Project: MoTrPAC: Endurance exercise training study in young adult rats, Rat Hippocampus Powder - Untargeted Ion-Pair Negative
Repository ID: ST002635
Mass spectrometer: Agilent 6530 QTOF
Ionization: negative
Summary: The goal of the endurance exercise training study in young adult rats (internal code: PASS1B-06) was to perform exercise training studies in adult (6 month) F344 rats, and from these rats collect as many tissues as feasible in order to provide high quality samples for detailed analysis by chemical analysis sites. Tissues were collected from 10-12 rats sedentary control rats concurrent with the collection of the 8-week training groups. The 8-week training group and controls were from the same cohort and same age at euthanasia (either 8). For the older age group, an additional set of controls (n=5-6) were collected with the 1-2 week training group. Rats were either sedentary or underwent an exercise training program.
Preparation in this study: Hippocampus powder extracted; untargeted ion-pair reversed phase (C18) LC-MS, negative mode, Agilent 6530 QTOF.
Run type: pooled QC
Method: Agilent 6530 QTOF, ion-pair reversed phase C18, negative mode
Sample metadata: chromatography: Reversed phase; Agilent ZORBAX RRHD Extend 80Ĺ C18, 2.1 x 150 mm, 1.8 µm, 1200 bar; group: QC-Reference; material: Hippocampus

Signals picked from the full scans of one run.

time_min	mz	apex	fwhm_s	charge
12.79	661.035	9.6e2	9	-
12.79	531.034	9.4e2	8	-
12.79	513.031	9.4e2	10	-
12.79	556.984	9.2e2	23	-
12.79	635.035	9.2e2	15	-
12.79	841.038	8.6e2	5	-
12.80	669.022	1.4e3	7	-
12.80	511.020	1.4e3	29	-
12.80	589.033	1.2e3	16	-
12.80	755.052	8.9e2	11	-
12.80	783.080	8.9e2	11	-
12.80	799.027	8.7e2	11	-
12.80	499.018	8.6e2	8	-
12.82	497.018	1.1e3	6	-
12.82	761.024	9.3e2	8	-
12.82	779.049	8.2e2	7	-
12.84	425.339	1.8e3	9	-
12.84	474.234	1.2e3	5	-
12.84	599.013	1.1e3	16	-
12.84	597.027	8.3e2	11	-
12.85	679.044	1.3e3	10	-
12.85	864.181	1.1e3	8	-
12.85	775.034	1.0e3	18	-
12.85	575.031	9.8e2	11	-
12.85	326.988	9.4e2	13	-
12.85	507.376	9.4e2	8	-
12.85	573.033	9.1e2	9	-
12.85	549.029	8.7e2	14	-
12.85	541.031	8.5e2	14	-
12.87	545.034	1.5e3	17	-
12.87	705.035	1.3e3	10	-
12.87	431.288	1.1e3	9	-
12.87	827.043	1.0e3	11	-
12.87	583.026	1.0e3	16	-
12.87	753.030	9.8e2	21	-
12.87	807.042	9.5e2	11	-
12.87	789.042	9.4e2	7	-
12.87	614.024	8.6e2	7	-
12.87	821.037	8.0e2	7	-
12.89	631.037	1.4e3	10	-
12.89	683.046	1.3e3	7	-
12.89	639.041	1.3e3	4	-
12.89	607.031	1.2e3	25	-
12.89	715.028	1.1e3	5	-
12.89	727.047	1.0e3	9	-
12.89	569.035	8.8e2	7	-
12.89	507.979	8.0e2	9	-
12.90	677.034	1.2e3	16	-
12.92	119.035	1.2e3	6	-
12.92	685.026	1.2e3	9	-
12.92	519.029	8.7e2	19	-
12.92	911.047	8.0e2	10	-
12.94	721.025	1.2e3	9	-
12.94	799.034	1.2e3	7	-
12.94	654.036	7.9e2	8	-
12.94	847.035	7.8e2	6	-
12.95	605.046	1.3e3	14	-
12.95	777.049	1.0e3	18	-
12.95	759.044	1.0e3	8	-
12.95	537.024	9.0e2	10	-
12.95	523.018	8.6e2	7	-
12.95	875.048	8.1e2	13	-
12.95	899.048	7.9e2	10	-
12.97	841.033	1.4e3	8	-
12.97	665.042	1.4e3	10	-
12.97	791.033	1.2e3	13	-
12.97	689.052	1.2e3	7	-
12.97	561.031	1.1e3	15	-
12.97	501.025	9.1e2	4	-
12.97	594.019	7.9e2	7	-
12.99	581.035	1.2e3	16	-
12.99	749.042	1.1e3	20	-
12.99	837.043	1.0e3	12	-
12.99	1023.116	9.5e2	4	-
13.00	558.328	2.3e3	6	1
13.00	555.352	1.9e3	5	-
13.00	428.276	1.6e3	6	-
13.00	938.135	1.1e3	4	-
13.00	851.043	9.7e2	11	-
13.00	549.018	8.7e2	8	-
13.00	559.036	8.2e2	9	-
13.02	517.026	9.8e2	17	-
13.02	738.033	8.1e2	5	-
13.04	665.030	1.8e3	8	-
13.04	699.044	1.3e3	18	-
13.04	577.038	1.2e3	17	-
13.04	716.052	9.5e2	5	-
13.04	718.026	8.9e2	10	-
13.04	616.026	7.8e2	14	-
13.05	635.038	1.7e3	11	-
13.05	767.034	1.6e3	19	-
13.05	611.029	1.4e3	18	-
13.05	863.043	1.3e3	9	-
13.05	861.028	9.8e2	17	-
13.05	792.044	9.7e2	14	-
13.05	893.019	8.6e2	11	-
13.05	576.027	7.8e2	12	-
13.05	161.914	7.8e2	7	-
13.07	593.022	1.8e3	7	-
13.07	643.031	1.6e3	7	-
13.07	595.032	1.5e3	5	-
13.07	617.024	1.4e3	7	-
13.07	825.036	1.3e3	8	-
13.07	931.050	1.2e3	13	-
13.07	834.048	9.7e2	20	-
13.07	692.034	9.4e2	9	-
13.07	760.026	9.0e2	13	-
13.07	676.031	8.4e2	16	-
13.07	533.031	8.3e2	8	-
13.07	756.049	8.2e2	13	-
13.09	401.337	1.9e3	6	-
13.09	143.992	1.4e3	53	-
13.09	143.107	1.4e3	6	-
13.09	868.058	1.3e3	8	-
13.09	781.034	1.2e3	7	-
13.09	865.045	1.2e3	10	-
13.09	863.028	1.0e3	22	-
13.09	686.039	9.4e2	21	-
13.09	668.055	8.3e2	11	-
13.10	775.037	1.6e3	5	-
13.10	609.043	1.6e3	16	-
13.10	565.037	1.3e3	7	-
13.10	542.334	1.2e3	5	-
13.10	385.272	1.1e3	5	-
13.10	826.022	8.7e2	9	-
13.10	748.035	8.5e2	8	-
13.10	925.051	8.4e2	10	-
13.10	740.042	8.0e2	7	-
13.12	701.047	1.7e3	5	-
13.12	591.035	1.7e3	33	-
13.12	721.034	1.5e3	13	-
13.12	619.038	1.3e3	24	-
13.12	251.096	1.2e3	6	-
13.12	569.024	1.2e3	5	-
13.12	784.056	1.0e3	11	-
13.12	662.024	9.1e2	11	-
13.12	399.323	8.9e2	9	-
13.12	762.066	8.0e2	13	-
13.14	639.030	2.0e3	12	-
13.14	723.046	1.9e3	7	1
13.14	751.051	1.6e3	12	-
13.14	763.032	1.3e3	14	-
13.14	541.020	1.2e3	17	-
13.14	857.053	9.9e2	13	-
13.14	714.043	9.9e2	8	-
13.14	746.051	9.4e2	9	-
13.14	907.047	9.0e2	8	-
13.14	1021.060	8.3e2	9	-
13.14	945.050	8.2e2	12	-
13.14	786.050	8.1e2	9	-
13.15	615.035	2.3e3	39	-
13.15	629.045	2.0e3	12	-
13.15	653.043	2.0e3	9	-
13.15	687.032	2.0e3	10	-
13.15	797.051	1.8e3	6	-
13.15	811.043	1.7e3	25	-
13.15	851.055	1.7e3	8	-
13.15	581.028	1.5e3	10	-
13.15	803.042	1.5e3	14	-
13.15	847.045	1.3e3	13	-
13.15	710.030	1.3e3	8	-
13.15	712.037	1.3e3	18	-
13.15	603.023	1.2e3	8	-
13.15	899.045	1.2e3	6	-
13.15	764.046	1.1e3	8	-
13.15	913.038	1.1e3	14	-
13.15	658.052	1.0e3	15	-
13.15	951.052	9.7e2	6	-
13.15	752.030	8.9e2	5	-
13.15	592.029	8.0e2	15	-
13.17	375.179	3.3e3	5	-
13.17	687.047	1.6e3	6	1
13.17	619.030	1.6e3	7	-
13.17	649.031	1.5e3	27	-
13.17	674.045	1.2e3	8	-
13.17	539.018	1.1e3	20	-
13.17	561.043	1.1e3	10	-
13.17	527.025	1.1e3	21	-
13.17	467.299	1.1e3	7	-
13.17	742.032	1.1e3	9	-
13.17	858.054	9.5e2	7	-
13.17	141.017	8.9e2	30	-
13.17	754.062	8.9e2	7	-
13.17	744.036	8.9e2	10	-
13.17	927.057	8.7e2	6	-
13.19	665.036	2.3e3	7	-
13.19	633.033	2.2e3	24	-
13.19	749.040	1.9e3	12	-
13.19	849.042	1.7e3	17	-
13.19	460.156	1.5e3	4	-
13.19	879.043	1.5e3	9	-
13.19	603.037	1.3e3	18	-
13.19	682.044	1.0e3	16	-
13.19	780.058	9.7e2	9	-
13.19	622.051	8.9e2	8	-
13.20	757.037	1.9e3	12	-
13.20	641.038	1.5e3	35	-
13.20	813.041	1.4e3	23	-
13.20	738.045	1.1e3	8	-
13.20	901.057	1.1e3	20	-
